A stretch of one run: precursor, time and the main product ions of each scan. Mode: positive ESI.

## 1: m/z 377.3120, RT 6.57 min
93.0392: 5
107.0571: 6
121.0752: 5
135.0917: 5
142.0529: 9
149.1084: 11
155.0616: 5
157.0782: 100
158.0817: 12
159.0937: 58
160.0979: 6
171.0949: 9
197.1129: 6
249.1479: 5
251.1626: 6
253.1797: 4
375.2957: 8
377.3107: 70

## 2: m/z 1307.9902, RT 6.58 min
451.3134: 100
452.3176: 29
453.3185: 4
469.3246: 15
470.3275: 4
879.6562: 4

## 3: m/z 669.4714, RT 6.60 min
319.2142: 23
320.2186: 5
341.1981: 100
342.2017: 23
343.2041: 3
351.2428: 11
373.2262: 59
374.2300: 14
622.0287: 4
667.4518: 7
669.4698: 20

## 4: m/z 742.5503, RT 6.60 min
184.0536: 29
261.2062: 19
278.2357: 32
290.2355: 75
291.2356: 29
308.2451: 20
474.3762: 25
475.3792: 30
562.4780: 46
563.4824: 25
599.5046: 25
603.5358: 59
604.5360: 29
657.5059: 20
659.5269: 44
738.6250: 24
739.6306: 100
740.6335: 32

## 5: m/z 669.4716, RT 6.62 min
269.2096: 4
319.2146: 20
320.2196: 7
341.1984: 100
342.2013: 18
351.2427: 10
373.2254: 54
374.2290: 14
667.4597: 6
669.4716: 10

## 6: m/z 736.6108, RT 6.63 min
179.1206: 6
184.0521: 6
236.1327: 15
301.2042: 32
302.2079: 8
303.2188: 7
319.2180: 10
337.2629: 5
357.2347: 11
456.3622: 7
473.2246: 13
474.3745: 51
475.3750: 13
498.3727: 13
574.4902: 12
575.4937: 7
637.4868: 11
736.6127: 100

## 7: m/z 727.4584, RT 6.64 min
236.1332: 13
293.1980: 43
294.2019: 9
325.2025: 9
443.2310: 8
460.3600: 28
461.3609: 8
491.3680: 13
500.3918: 13
531.4014: 11
573.4855: 26
629.4768: 38
630.4813: 15
631.4896: 9
724.6095: 100
725.4581: 10
725.6142: 52
727.4561: 25

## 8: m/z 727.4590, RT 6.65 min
95.0555: 11
236.1315: 19
293.1988: 58
337.2643: 12
407.2171: 9
425.2237: 12
460.3584: 36
491.3718: 11
500.3898: 20
573.4866: 35
629.4784: 46
630.4793: 24
631.4897: 9
699.4224: 10
724.6103: 100
725.4344: 11
725.6154: 60
727.4608: 29

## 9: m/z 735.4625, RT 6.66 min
236.1328: 23
301.2039: 100
302.2069: 21
303.2200: 11
319.2136: 15
337.2635: 16
357.2334: 25
455.2145: 19
456.3600: 12
473.2276: 22
474.3749: 60
498.3780: 19
500.3881: 14
573.4869: 75
574.4900: 44
637.4860: 36
638.4847: 21
735.4612: 52

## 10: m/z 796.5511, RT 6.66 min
184.0531: 100
185.0565: 7
207.9796: 6
319.2143: 3
655.4941: 5
677.4756: 19
678.4865: 8
711.5551: 3
775.4534: 5
776.4562: 4
793.6773: 7
794.6815: 4
796.5526: 12

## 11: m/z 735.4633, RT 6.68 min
179.1225: 14
236.1329: 19
273.2108: 12
301.2050: 100
302.2062: 28
337.2623: 12
357.2343: 28
455.2122: 17
473.2236: 25
474.3751: 85
475.3778: 16
498.3747: 14
573.4867: 91
574.4885: 43
575.4972: 11
637.4843: 29
638.4891: 11
735.4623: 51

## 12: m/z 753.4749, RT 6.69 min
184.0519: 7
277.2044: 8
319.2161: 68
320.2184: 14
337.2252: 12
488.3921: 9
573.4904: 12
599.5013: 16
615.4985: 10
652.4638: 16
653.4763: 16
655.4939: 100
656.4953: 45
657.4982: 10
750.6288: 22
751.4527: 9
751.6279: 17
753.4760: 19

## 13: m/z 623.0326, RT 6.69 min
289.9313: 5
331.9468: 7
351.9488: 6
352.9364: 4
393.9611: 14
413.9708: 14
415.9686: 9
455.9817: 17
457.9811: 6
475.9888: 18
477.9853: 34
540.0038: 86
541.0062: 11
558.0146: 27
620.4121: 14
620.9126: 12
621.4180: 12
623.0318: 100

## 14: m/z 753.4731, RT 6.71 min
184.0538: 10
277.2023: 12
319.2154: 64
320.2183: 13
337.2262: 12
573.4825: 9
597.4895: 8
599.5013: 15
615.5027: 20
652.4642: 15
653.4706: 19
654.4800: 7
655.4941: 100
656.4979: 46
750.6270: 30
751.4606: 7
751.6342: 15
753.4749: 13

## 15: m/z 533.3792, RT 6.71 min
105.0416: 2
109.0724: 2
176.0478: 2
176.9998: 2
177.0312: 5
195.0786: 4
209.0603: 2
251.1069: 7
259.1040: 2
267.1628: 2
281.2769: 2
282.2664: 7
365.0959: 11
366.0978: 4
531.3003: 2
531.3671: 4
531.4318: 10
533.3781: 100

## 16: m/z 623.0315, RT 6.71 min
289.9314: 5
331.9437: 6
351.9526: 6
365.0983: 3
393.9631: 12
413.9715: 9
415.9648: 8
416.9514: 4
455.9798: 14
457.9759: 5
475.9883: 17
477.9830: 31
478.9814: 4
540.0028: 70
541.0057: 10
558.0161: 24
621.4677: 21
623.0308: 100

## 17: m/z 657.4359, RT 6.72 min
220.1515: 4
269.2155: 1
290.1342: 4
319.2141: 2
321.1562: 14
322.1577: 3
334.1949: 1
335.2127: 1
337.2567: 1
341.1935: 2
357.1968: 1
359.2112: 4
377.1863: 4
639.4598: 12
640.4615: 5
641.4651: 1
655.4662: 2
657.4343: 100

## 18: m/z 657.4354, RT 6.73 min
220.1529: 14
221.1555: 5
282.0957: 4
289.1269: 4
290.1336: 10
319.2120: 7
320.2132: 5
321.1565: 6
321.2297: 5
341.1985: 7
359.2046: 12
377.1823: 6
639.4624: 49
640.4647: 27
655.4146: 7
655.4545: 10
655.5865: 6
657.4313: 100

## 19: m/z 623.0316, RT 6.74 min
289.9294: 5
331.9432: 7
351.9527: 6
365.0947: 4
393.9605: 12
395.9583: 4
413.9725: 6
415.9647: 12
455.9830: 11
457.9753: 4
475.9889: 18
477.9837: 27
540.0042: 75
541.0061: 10
558.0129: 22
621.4591: 7
623.0300: 100

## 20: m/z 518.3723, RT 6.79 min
184.0521: 10
249.0509: 5
305.1160: 23
306.1198: 7
337.2639: 4
361.1830: 100
362.1868: 20
363.1906: 3
417.2491: 42
418.2513: 11
473.3109: 21
474.3199: 10

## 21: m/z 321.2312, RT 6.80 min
93.0399: 5
95.0554: 5
109.0379: 12
119.0584: 5
123.0534: 65
124.0577: 5
135.0556: 22
135.0925: 4
137.0714: 5
177.1062: 5
179.1215: 100
180.1239: 12
247.1560: 5
265.1643: 43
266.1673: 7
279.1817: 5
303.2189: 6
321.2310: 40

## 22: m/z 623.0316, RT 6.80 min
125.9663: 5
140.9902: 5
289.1284: 17
311.9376: 5
331.9428: 6
345.1540: 6
351.9473: 5
393.9641: 17
413.9684: 9
415.9651: 14
443.2377: 6
455.9810: 12
475.9862: 15
477.9854: 36
540.0026: 66
541.0088: 9
558.0123: 20
623.0316: 100

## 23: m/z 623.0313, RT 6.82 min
289.9303: 4
289.9956: 4
325.2027: 5
331.9443: 7
351.9492: 4
393.9635: 13
413.9714: 9
415.9700: 12
443.2318: 5
455.9825: 15
457.9783: 5
475.9894: 14
477.9847: 27
540.0042: 76
541.0020: 8
558.0131: 20
621.4307: 5
623.0311: 100

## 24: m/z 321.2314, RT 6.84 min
109.0361: 7
123.0538: 22
135.0553: 8
179.1221: 100
180.1252: 12
265.1659: 10
321.2303: 18

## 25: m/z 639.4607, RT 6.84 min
179.1232: 4
301.2020: 7
319.2130: 100
320.2168: 25
321.2306: 20
322.2342: 6
343.2141: 61
344.2165: 18
639.4672: 3

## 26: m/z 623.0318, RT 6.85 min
287.9346: 7
289.9301: 5
325.2025: 7
331.9440: 8
351.9537: 7
393.9616: 17
413.9710: 11
415.9665: 11
443.2324: 5
455.9838: 12
457.9779: 5
461.2413: 5
475.9882: 17
477.9833: 27
540.0037: 89
541.0052: 7
558.0161: 29
623.0334: 100

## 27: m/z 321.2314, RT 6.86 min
81.0372: 5
93.0390: 4
95.0549: 4
109.0356: 7
119.0574: 4
123.0542: 51
124.0568: 4
135.0548: 12
136.0596: 4
137.0712: 5
179.1220: 100
180.1241: 11
265.1647: 27
266.1676: 6
303.2153: 3
321.2309: 32

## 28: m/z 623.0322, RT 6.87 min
289.9286: 6
329.9482: 5
331.9451: 5
351.9500: 6
353.9462: 5
393.9637: 16
413.9694: 10
415.9662: 14
455.9800: 15
457.9815: 5
475.9889: 21
477.9841: 36
540.0023: 94
541.0068: 10
558.0161: 27
559.0202: 4
623.0307: 100

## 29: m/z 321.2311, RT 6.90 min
109.0358: 12
123.0542: 54
124.0560: 5
135.0552: 12
135.0930: 6
149.1116: 4
179.1223: 100
180.1257: 15
193.1402: 5
265.1627: 18
267.1663: 4
303.2206: 9
319.1709: 3
319.2098: 5
321.2318: 31

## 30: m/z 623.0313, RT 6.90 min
289.9317: 4
331.9434: 10
333.9435: 4
351.9491: 5
365.0950: 4
393.9652: 17
413.9676: 9
415.9674: 11
455.9831: 16
457.9811: 5
475.9897: 12
477.9860: 30
478.9850: 4
540.0041: 79
541.0098: 8
558.0151: 17
621.4232: 4
623.0321: 100

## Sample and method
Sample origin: Ampulloclitocybe clavipes
MS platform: impact HD
Study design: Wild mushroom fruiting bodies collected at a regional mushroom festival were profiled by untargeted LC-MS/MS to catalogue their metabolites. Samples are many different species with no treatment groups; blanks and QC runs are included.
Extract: methanol
Material: mushroom fruiting body tissue
Setting: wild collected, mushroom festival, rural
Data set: Mount Pisgah Mushrooms 2019 Samples
